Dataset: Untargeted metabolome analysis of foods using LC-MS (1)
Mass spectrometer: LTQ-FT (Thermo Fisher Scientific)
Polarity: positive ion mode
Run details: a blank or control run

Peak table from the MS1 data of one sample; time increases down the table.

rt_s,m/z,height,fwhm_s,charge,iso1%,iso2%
5136,552.428,4.8e3,18,-,-,-
5136,424.947,3.6e3,12,-,-,-
5136,394.594,3.4e3,16,-,-,-
5137,311.222,4.3e3,66,-,-,-
5139,332.279,5.0e3,32,-,-,-
5139,424.927,3.5e3,37,-,-,-
5139,283.263,3.4e3,28,-,-,-
5139,394.575,3.3e3,33,-,-,-
5141,357.245,3.0e3,72,-,-,-
5143,789.147,4.6e3,10,-,-,-
5143,394.581,3.4e3,14,-,-,-
5145,373.240,5.1e3,98,-,-,-
5145,360.274,2.9e3,41,-,-,-
5149,690.497,5.8e3,24,-,-,-
5149,789.132,3.8e3,21,-,-,-
5149,613.780,3.8e3,21,-,-,-
5149,1380.941,2.8e3,14,-,-,-
5152,343.266,5.8e3,37,-,-,-
5154,552.384,3.0e3,8,-,-,-
5154,424.921,2.6e3,29,-,-,-
5156,690.485,5.6e3,20,-,-,-
5156,613.773,5.4e3,28,-,-,-
5158,253.086,2.9e3,23,-,-,-
5158,249.206,2.8e3,94,-,-,-
5160,399.253,3.0e3,48,-,-,-
5160,281.247,2.7e3,64,-,-,-
5162,283.263,3.9e3,21,-,-,-
5164,613.804,6.0e3,23,-,-,-
5164,346.259,5.6e3,98,1,19,-
5164,552.427,3.6e3,17,-,-,-
5164,613.817,2.8e3,10,-,-,-
5164,690.543,2.5e3,15,-,-,-
5166,690.526,6.1e3,19,-,-,-
5166,789.170,4.3e3,10,-,-,-
5166,394.592,3.7e3,33,-,-,-
5166,424.944,3.2e3,21,-,-,-
5168,390.303,2.6e3,12,-,-,-
5170,552.410,3.7e3,35,-,-,-
5172,523.097,3.5e3,12,-,-,-
5172,253.086,3.4e3,17,-,-,-
5172,502.196,2.5e3,43,-,-,-
5174,502.206,2.5e3,23,-,-,-
5176,789.154,4.5e3,46,-,-,-
5176,552.418,4.3e3,50,-,-,-
5176,424.938,3.2e3,33,-,-,-
5179,283.263,3.1e3,19,-,-,-
5181,613.784,4.5e3,19,-,-,-
5181,394.579,2.7e3,11,-,-,-
5183,472.257,2.9e3,118,-,-,-
5187,283.263,3.5e3,10,-,-,-
5187,431.243,3.0e3,48,-,-,-
5189,458.278,4.8e3,58,-,-,-
5191,1380.984,3.6e3,44,-,-,-
5191,311.221,3.5e3,10,-,-,-
5191,454.283,2.9e3,27,-,-,-
5191,460.348,2.6e3,39,-,-,-
5193,613.784,4.7e3,21,-,-,-
5193,253.086,3.3e3,44,-,-,-
5195,613.772,4.5e3,10,-,-,-
5195,690.496,4.5e3,8,-,-,-
5195,789.129,3.3e3,13,-,-,-
5195,552.397,2.7e3,15,-,-,-
5200,789.142,3.1e3,16,-,-,-
5201,283.263,3.9e3,38,-,-,-
5201,431.243,2.7e3,17,-,-,-
5204,552.430,4.2e3,12,-,-,-
5204,394.596,3.4e3,10,-,-,-
5204,281.247,3.0e3,20,-,-,-
5204,342.254,2.8e3,23,-,-,-
5206,613.807,5.7e3,12,-,-,-
5212,613.818,6.0e3,10,-,-,-
5212,789.188,4.4e3,6,-,-,-
5212,364.269,4.4e3,60,-,-,-
5212,552.439,4.1e3,10,-,-,-
5212,424.955,3.7e3,10,-,-,-
5212,460.366,3.0e3,8,-,-,-
5212,502.218,2.6e3,14,-,-,-
5214,454.246,2.5e3,127,-,-,-
5216,422.293,4.3e3,110,-,-,-
5216,552.427,3.8e3,36,-,-,-
5218,458.278,3.9e3,11,-,-,-
5220,920.683,2.5e3,36,-,-,-
5222,345.282,3.1e3,99,-,-,-
5222,422.256,2.7e3,38,-,-,-
5224,342.254,2.7e3,25,-,-,-
5226,373.240,5.3e3,50,1,25,-
5226,690.541,5.0e3,9,-,-,-
5226,613.817,4.5e3,6,-,-,-
5226,789.188,3.5e3,9,-,-,-
5226,281.247,2.7e3,17,-,-,-
5229,454.283,2.9e3,46,-,-,-
5235,690.506,4.9e3,14,-,-,-
5235,613.785,4.7e3,14,-,-,-
5235,253.086,3.1e3,21,-,-,-
5235,314.269,3.0e3,40,-,-,-
5235,552.408,3.0e3,14,-,-,-
5235,424.933,2.9e3,37,-,-,-
5235,394.580,2.7e3,6,-,-,-
5235,392.287,2.5e3,25,-,-,-
5237,283.263,3.5e3,10,-,-,-
